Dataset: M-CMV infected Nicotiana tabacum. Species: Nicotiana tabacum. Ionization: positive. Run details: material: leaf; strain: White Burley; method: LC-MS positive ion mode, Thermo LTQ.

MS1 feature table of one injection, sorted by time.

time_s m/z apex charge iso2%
46 291.0 1.5e4 - -
46 251.1 1.4e4 - -
46 492.2 1.4e4 1 -
46 255.1 2.6e4 - -
46 143.1 2.1e4 - -
46 369.4 1.5e4 - -
46 197.3 1.4e4 - -
47 268.3 1.2e4 - -
47 400.7 1.4e4 - -
47 309.9 4.5e4 - -
48 224.3 2.2e4 - -
48 228.1 1.8e4 - -
48 184.1 4.8e4 - -
48 242.1 4.4e4 - -
48 401.7 3.3e4 1 -
48 215.1 1.8e4 - -
48 302.2 1.2e4 - -
48 241.4 1.1e4 - -
49 271.3 1.7e4 - -
49 240.1 1.4e4 - -
49 136.0 3.7e4 - -
49 244.2 2.4e4 - -
49 365.3 1.3e4 - -
49 441.2 1.1e4 - -
49 701.9 5.3e4 - -
49 474.8 3.0e4 1 -
49 517.1 2.1e4 1 -
49 533.4 1.7e4 - -
49 816.9 1.5e4 - -
49 589.8 1.3e4 1 30
50 265.3 3.2e4 - -
50 677.0 2.5e4 - -
50 218.2 1.5e4 - -
50 277.3 3.5e4 - -
50 269.2 3.3e4 1 -
50 183.1 1.4e4 - -
51 278.4 1.8e4 - -
51 262.1 1.5e4 - -
51 264.3 5.5e4 - -
51 182.1 5.3e4 - -
